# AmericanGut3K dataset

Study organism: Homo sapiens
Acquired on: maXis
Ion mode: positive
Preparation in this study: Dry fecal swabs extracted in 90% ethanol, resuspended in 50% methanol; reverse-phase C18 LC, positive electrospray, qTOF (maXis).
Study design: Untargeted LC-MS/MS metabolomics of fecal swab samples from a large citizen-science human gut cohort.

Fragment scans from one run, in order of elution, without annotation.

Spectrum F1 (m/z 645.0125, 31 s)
major: 216.9113 314.9469 362.7460 443.3446 443.5007 473.3193 532.9190 554.7688 572.9288 600.9722 622.3882 636.7136

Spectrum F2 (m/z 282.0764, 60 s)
major: 182.0569 210.0557 210.0930 238.0851 239.0869 282.0778 | minor: 139.1152 155.9733 161.0582 164.9228 180.0820 184.0627 194.0591 211.0525 211.0941 211.1601 222.0540 237.8658 238.0398 238.8582 241.9415 258.9856 264.2344 265.2165

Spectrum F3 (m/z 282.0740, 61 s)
major: 182.0575 210.0526 210.0895 238.0843 239.0863 282.0728 | minor: 111.1123 121.0979 126.0545 139.1445 141.1229 154.0636 164.9684 169.0471 171.8449 183.0600 209.0804 211.0517 212.0946 215.0650 217.0301 222.0566 235.0549 238.7364 239.1115 260.0758 265.2534 272.9266

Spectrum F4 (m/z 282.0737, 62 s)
major: 182.0597 183.0621 210.0541 210.0897 238.0869 282.0748 | minor: 76.9913 154.0635 184.0629 193.1706 194.0566 195.0615 209.8863 211.0537 211.0933 212.9189 234.9899 236.0710 237.2196 239.0841 240.0880 248.9193 264.8877

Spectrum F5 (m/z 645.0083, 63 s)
major: 296.8617 331.9504 362.7818 422.7823 444.2210 459.6996 493.3373 495.9872 526.9265 544.2722 575.4049 578.9024 585.9565 589.7258 623.0422 645.0170

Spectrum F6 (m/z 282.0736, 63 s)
major: 182.0582 210.0539 210.0922 238.0852 282.0744 | minor: 97.1006 133.1003 141.1640 147.1207 154.0679 182.0322 183.0617 194.0649 195.1748 208.9126 211.0529 219.1086 221.0678 231.8946 234.8818 237.9136 239.0856 241.1162 246.0614 254.9075 263.2402 280.2303

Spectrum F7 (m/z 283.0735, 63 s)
major: 182.0596 183.0599 210.0514 210.0884 238.0854 239.0840 | minor: 149.9207 154.0660 167.0758 184.8649 194.0561 211.0567 214.9782 231.1154 233.0661 245.2289 260.0555 279.0581 280.9265

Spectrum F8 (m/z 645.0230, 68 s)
major: 83.0203 299.1582 327.0822 331.2132 336.9218 388.8844 426.8301 478.9407 494.7279 547.0974 555.0319 581.7642 584.7534 587.7274 596.7327 600.9229 601.9905

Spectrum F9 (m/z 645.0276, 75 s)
major: 272.8012 276.3392 293.9859 384.7910 411.8393 483.7039 488.7722 491.8942 520.8188 528.7443 541.0120 563.3576 602.0096 607.5162

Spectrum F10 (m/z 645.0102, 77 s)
major: 160.1054 278.8616 284.9268 300.9178 321.8521 356.7861 416.6975 424.8691 431.4346 445.7132 513.8943 558.6351 645.0099

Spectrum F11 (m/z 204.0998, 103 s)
major: 176.1073 204.1009 | minor: 84.9635 176.0678 177.0296 180.9626 182.9710

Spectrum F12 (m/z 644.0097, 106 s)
major: 561.5483 644.0039 | minor: 187.9348 298.9851 317.8007 352.8414 395.8797 396.1713 422.7929 515.8325 532.2146 536.5057 580.7968 613.4716

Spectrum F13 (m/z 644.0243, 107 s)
major: 180.9576 320.7810 332.9934 351.7987 355.1936 365.8440 376.9168 396.8713 405.0099 414.7650 427.4510 450.8484 459.1603 466.1636 478.9915 526.8246 528.7826 546.7244 553.1837 559.1688 582.0209 594.9172 602.0303 640.9991

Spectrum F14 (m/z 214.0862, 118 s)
major: 84.9609 102.9658 161.9902 168.9251 186.0515 214.0875 | minor: 131.9299 162.0078 172.9390 179.0275 196.9128 208.9620

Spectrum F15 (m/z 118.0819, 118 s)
major: 74.9320 118.0848 | minor: 90.8960

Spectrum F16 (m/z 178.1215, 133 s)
major: 119.0440 178.1204 | minor: 116.9930 150.0161

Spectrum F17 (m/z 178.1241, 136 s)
major: 119.0430 136.9316 149.0134 178.1221 | minor: 89.0569 118.0699 130.9963 158.0431 160.0240 176.1615

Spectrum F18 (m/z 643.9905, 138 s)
major: 339.2253 342.6879 352.9087 370.4124 371.9659 411.0984 439.3127 449.9377 514.0111 534.9838 543.3260 582.9215 594.7782 598.6135 602.0276 619.9575 620.4730 634.7504 640.9882

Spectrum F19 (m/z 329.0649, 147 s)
major: 182.0583 194.0602 210.0555 210.0892 212.1057 236.0705 238.0847 239.0842 244.9487 282.0728 283.0753 284.1348 304.0146 310.1063 329.0613 | minor: 110.9740 183.0609 201.0213 237.9291 252.0575 255.0802 266.0835 285.1218 310.1864 311.1077 312.9466 320.9136 327.2153

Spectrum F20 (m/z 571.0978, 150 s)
major: 293.0125 301.0718 302.0743 | minor: 279.0892 295.0070 303.0728 345.0010

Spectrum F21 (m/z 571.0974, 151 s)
major: 293.0118 301.0712 302.0754 | minor: 279.0892 294.0119 303.0685 344.9969

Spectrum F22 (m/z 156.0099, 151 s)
major: 92.0483 108.0428 110.0576 120.0550 156.0099 | minor: 93.0521 109.0450 133.9649

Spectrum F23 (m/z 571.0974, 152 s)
major: 293.0125 301.0721 302.0737 | minor: 279.0892 294.0178 303.0690

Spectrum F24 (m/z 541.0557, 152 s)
major: 156.0105 271.0305 272.0338 | minor: 157.0130 158.0045 273.0275

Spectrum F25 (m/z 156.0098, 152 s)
major: 92.0483 108.0429 156.0104 | minor: 79.0141 80.0469 110.0571 113.9665 120.0539 131.9757

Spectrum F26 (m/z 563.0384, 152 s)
major: 271.0320 279.0868 293.0123 294.0156 | minor: 116.0237 156.0084 204.0535 235.9755 253.9927 271.9996 273.0316 295.0117 311.0263 326.9872 344.9992 363.0087 364.0110 365.0160 367.0147

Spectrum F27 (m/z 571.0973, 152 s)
major: 293.0126 301.0713 302.0747 | minor: 279.0914 294.0148 303.0695

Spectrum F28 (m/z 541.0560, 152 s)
major: 156.0094 271.0309 272.0341 | minor: 116.0273 157.0120 158.0068 273.0252

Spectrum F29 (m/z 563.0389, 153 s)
major: 293.0142 294.0144 344.9998 | minor: 92.0484 116.0260 124.0867 156.0097 271.0316 272.0039 279.0933 281.0769 295.0065 308.9810 311.0198 326.9917 347.0008 363.0070 363.9995

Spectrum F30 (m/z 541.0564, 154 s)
major: 156.0097 271.0302 272.0340 | minor: 116.0250 157.0105 158.0050 273.0260
